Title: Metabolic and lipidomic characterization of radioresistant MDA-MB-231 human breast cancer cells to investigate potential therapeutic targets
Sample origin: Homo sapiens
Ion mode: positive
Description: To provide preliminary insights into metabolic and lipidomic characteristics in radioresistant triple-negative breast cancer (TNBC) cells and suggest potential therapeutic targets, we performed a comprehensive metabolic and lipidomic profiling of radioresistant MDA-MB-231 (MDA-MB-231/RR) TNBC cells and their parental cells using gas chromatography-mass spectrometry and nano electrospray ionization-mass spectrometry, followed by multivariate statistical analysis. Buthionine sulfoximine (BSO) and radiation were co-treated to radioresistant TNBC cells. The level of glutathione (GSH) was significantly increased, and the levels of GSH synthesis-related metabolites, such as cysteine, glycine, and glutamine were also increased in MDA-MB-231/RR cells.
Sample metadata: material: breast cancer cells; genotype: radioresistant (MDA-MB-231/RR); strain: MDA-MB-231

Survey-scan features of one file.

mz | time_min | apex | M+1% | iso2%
1014.3 | 1.79 | 3.4e4 | - | -
832.6 | 1.79 | 3.1e4 | - | -
1014.8 | 1.79 | 2.6e4 | - | -
595.9 | 1.79 | 2.5e4 | - | -
1169.6 | 1.79 | 2.0e4 | - | -
768.3 | 1.80 | 3.0e4 | 66 | -
719.6 | 1.80 | 1.9e4 | - | -
746.5 | 1.80 | 2.7e4 | 55 | -
777.1 | 1.80 | 2.2e4 | - | -
626.4 | 1.80 | 2.2e4 | - | -
807.1 | 1.80 | 2.0e4 | - | -
759.9 | 1.80 | 4.0e4 | - | -
784.6 | 1.80 | 3.8e4 | - | -
823.0 | 1.80 | 3.1e4 | - | -
623.9 | 1.80 | 2.6e4 | - | -
798.4 | 1.80 | 2.6e4 | - | -
775.1 | 1.80 | 2.1e4 | - | -
833.4 | 1.80 | 2.1e4 | - | -
704.8 | 1.80 | 1.9e4 | 71 | -
1040.2 | 1.80 | 1.8e4 | - | -
720.4 | 1.80 | 3.9e4 | - | -
824.6 | 1.80 | 2.4e4 | 76 | -
812.4 | 1.80 | 2.1e4 | - | -
1034.0 | 1.80 | 2.1e4 | - | -
763.2 | 1.80 | 2.0e4 | - | -
1069.6 | 1.80 | 2.0e4 | 73 | -
625.9 | 1.80 | 1.9e4 | - | -
613.9 | 1.80 | 1.9e4 | - | -
773.2 | 1.80 | 1.9e4 | - | -
733.5 | 1.81 | 2.6e4 | - | -
579.7 | 1.81 | 2.5e4 | - | -
826.2 | 1.81 | 2.2e4 | - | -
776.9 | 1.81 | 2.1e4 | - | -
1038.6 | 1.81 | 1.9e4 | - | -
805.1 | 1.81 | 3.8e4 | - | -
748.4 | 1.81 | 2.4e4 | - | -
587.1 | 1.81 | 2.3e4 | - | -
1015.8 | 1.81 | 2.2e4 | - | -
599.0 | 1.81 | 2.1e4 | - | -
685.9 | 1.81 | 2.0e4 | - | -
522.5 | 1.81 | 1.9e4 | - | -
1170.0 | 1.81 | 1.9e4 | - | -
778.0 | 1.81 | 1.8e4 | - | -
985.3 | 1.81 | 3.3e4 | - | -
774.9 | 1.81 | 2.8e4 | - | -
782.8 | 1.81 | 2.7e4 | - | -
564.2 | 1.81 | 2.4e4 | - | -
730.6 | 1.81 | 2.1e4 | - | -
746.7 | 1.81 | 2.0e4 | - | -
794.8 | 1.81 | 1.9e4 | - | -
804.6 | 1.81 | 3.8e4 | - | -
1014.2 | 1.81 | 3.4e4 | 54 | -
758.1 | 1.81 | 3.3e4 | - | -
768.4 | 1.81 | 2.6e4 | 59 | -
1040.8 | 1.81 | 2.2e4 | 100 | -
531.8 | 1.81 | 2.1e4 | - | -
583.2 | 1.81 | 2.0e4 | - | -
600.9 | 1.81 | 1.9e4 | - | -
586.2 | 1.82 | 3.2e4 | - | -
591.0 | 1.82 | 3.1e4 | - | -
592.0 | 1.82 | 2.6e4 | - | -
640.8 | 1.82 | 2.4e4 | - | -
835.6 | 1.82 | 2.3e4 | 61 | -
590.7 | 1.82 | 2.3e4 | - | -
792.0 | 1.82 | 2.0e4 | - | -
1044.1 | 1.82 | 1.9e4 | 72 | -
898.3 | 1.82 | 1.9e4 | - | -
1035.7 | 1.82 | 3.3e4 | - | -
815.7 | 1.82 | 3.0e4 | - | -
750.3 | 1.82 | 2.7e4 | - | -
790.5 | 1.82 | 2.3e4 | - | -
810.9 | 1.82 | 2.1e4 | - | -
598.6 | 1.82 | 2.0e4 | - | -
762.9 | 1.82 | 2.0e4 | - | -
1111.0 | 1.82 | 1.9e4 | - | -
706.5 | 1.82 | 3.1e4 | - | -
828.3 | 1.82 | 2.2e4 | - | -
811.5 | 1.82 | 2.1e4 | - | -
687.8 | 1.82 | 2.8e4 | - | -
773.9 | 1.82 | 2.6e4 | - | -
926.6 | 1.82 | 2.0e4 | - | -
639.1 | 1.82 | 2.0e4 | - | -
718.2 | 1.82 | 2.0e4 | - | -
1008.8 | 1.82 | 3.7e4 | - | -
785.6 | 1.82 | 2.6e4 | - | -
821.2 | 1.82 | 2.5e4 | - | -
584.3 | 1.82 | 2.2e4 | - | -
987.4 | 1.82 | 1.9e4 | - | -
816.8 | 1.83 | 3.8e4 | - | -
783.6 | 1.83 | 2.2e4 | - | -
794.3 | 1.83 | 2.1e4 | - | -
792.5 | 1.83 | 2.1e4 | - | -
830.5 | 1.83 | 1.9e4 | - | -
610.1 | 1.83 | 3.9e4 | - | -
1168.3 | 1.83 | 2.6e4 | - | -
613.3 | 1.83 | 2.4e4 | - | -
508.6 | 1.83 | 2.6e4 | - | -
703.6 | 1.83 | 2.5e4 | - | -
790.8 | 1.83 | 2.2e4 | 65 | -
810.6 | 1.83 | 2.1e4 | - | -
1039.6 | 1.83 | 2.1e4 | 105 | -
825.1 | 1.83 | 2.6e4 | - | -
1037.4 | 1.83 | 2.5e4 | - | -
780.5 | 1.83 | 1.9e4 | - | -
1059.1 | 1.83 | 1.9e4 | - | -
608.8 | 1.83 | 3.6e4 | - | -
789.7 | 1.83 | 2.6e4 | - | -
790.3 | 1.83 | 2.4e4 | - | -
485.3 | 1.83 | 2.3e4 | - | -
647.1 | 1.83 | 2.2e4 | 56 | -
704.3 | 1.83 | 2.2e4 | - | -
799.8 | 1.84 | 3.9e4 | - | -
732.3 | 1.84 | 3.4e4 | - | -
563.3 | 1.84 | 3.2e4 | - | -
785.5 | 1.84 | 2.7e4 | - | -
828.1 | 1.84 | 2.5e4 | - | -
719.3 | 1.84 | 2.3e4 | - | -
617.2 | 1.84 | 2.2e4 | - | -
627.7 | 1.84 | 2.1e4 | - | -
638.5 | 1.84 | 2.1e4 | - | -
776.5 | 1.84 | 1.9e4 | - | -
706.6 | 1.84 | 1.9e4 | - | -
811.9 | 1.84 | 2.1e4 | - | -
897.9 | 1.84 | 1.9e4 | - | -
834.1 | 1.84 | 2.8e4 | - | -
721.3 | 1.84 | 2.4e4 | - | -
623.3 | 1.84 | 2.4e4 | - | -
533.3 | 1.84 | 2.0e4 | - | -
618.0 | 1.84 | 1.9e4 | - | -
762.5 | 1.84 | 3.5e4 | 43 | -
732.8 | 1.84 | 3.2e4 | - | -
985.2 | 1.84 | 2.6e4 | - | -
1034.2 | 1.84 | 2.2e4 | - | -
814.0 | 1.84 | 3.0e4 | - | -
808.5 | 1.84 | 2.5e4 | - | -
576.7 | 1.84 | 2.5e4 | - | -
641.8 | 1.84 | 2.3e4 | - | -
580.6 | 1.84 | 2.2e4 | - | -
522.4 | 1.84 | 2.2e4 | - | -
1041.8 | 1.84 | 2.1e4 | 82 | -
504.5 | 1.84 | 1.9e4 | - | -
1035.1 | 1.85 | 3.0e4 | - | -
703.4 | 1.85 | 2.8e4 | - | -
823.5 | 1.85 | 2.6e4 | - | -
782.8 | 1.85 | 2.6e4 | - | -
826.8 | 1.85 | 2.0e4 | - | -
832.9 | 1.85 | 3.1e4 | - | -
831.7 | 1.85 | 2.8e4 | - | -
721.5 | 1.85 | 2.4e4 | - | -
986.3 | 1.85 | 2.6e4 | - | -
564.2 | 1.85 | 2.4e4 | - | -
1169.2 | 1.85 | 2.3e4 | - | -
1037.7 | 1.85 | 2.2e4 | - | -
719.8 | 1.85 | 2.1e4 | - | -
836.0 | 1.85 | 2.0e4 | - | -
676.1 | 1.85 | 2.0e4 | - | -
614.1 | 1.85 | 2.0e4 | - | -
791.0 | 1.85 | 2.0e4 | - | -
839.0 | 1.85 | 1.9e4 | - | -
704.8 | 1.85 | 1.9e4 | - | -
896.5 | 1.85 | 3.8e4 | - | -
784.4 | 1.85 | 2.8e4 | - | -
626.8 | 1.85 | 2.7e4 | - | -
685.9 | 1.85 | 2.7e4 | - | -
595.7 | 1.85 | 2.6e4 | - | -
627.1 | 1.85 | 2.6e4 | - | -
654.4 | 1.85 | 2.1e4 | 68 | -
702.5 | 1.85 | 1.9e4 | - | -
1070.6 | 1.85 | 1.8e4 | - | -
785.6 | 1.86 | 3.0e4 | - | -
576.4 | 1.86 | 2.8e4 | - | -
797.3 | 1.86 | 2.5e4 | - | -
622.6 | 1.86 | 2.1e4 | - | -
808.2 | 1.86 | 2.0e4 | - | -
809.6 | 1.86 | 1.9e4 | - | -
795.5 | 1.86 | 2.4e4 | - | -
773.0 | 1.86 | 2.2e4 | - | -
1038.8 | 1.86 | 2.1e4 | - | -
778.3 | 1.86 | 2.0e4 | - | -
830.6 | 1.86 | 1.9e4 | - | -
642.1 | 1.86 | 1.9e4 | - | -
985.7 | 1.86 | 3.6e4 | 49 | -
795.7 | 1.86 | 3.3e4 | - | -
1035.8 | 1.86 | 3.0e4 | - | -
594.4 | 1.86 | 2.8e4 | - | -
1033.5 | 1.86 | 2.2e4 | - | -
735.4 | 1.86 | 2.1e4 | - | -
639.3 | 1.86 | 1.9e4 | - | -
485.1 | 1.86 | 1.9e4 | - | -
677.2 | 1.86 | 2.4e4 | - | -
586.4 | 1.86 | 2.3e4 | - | -
608.9 | 1.87 | 3.8e4 | - | -
608.5 | 1.87 | 3.4e4 | - | -
614.9 | 1.87 | 2.9e4 | - | -
774.5 | 1.87 | 2.6e4 | - | -
834.6 | 1.87 | 2.3e4 | - | -
640.7 | 1.87 | 2.2e4 | - | -
827.1 | 1.87 | 1.9e4 | - | -
532.7 | 1.87 | 1.9e4 | - | -
586.1 | 1.87 | 3.1e4 | - | -
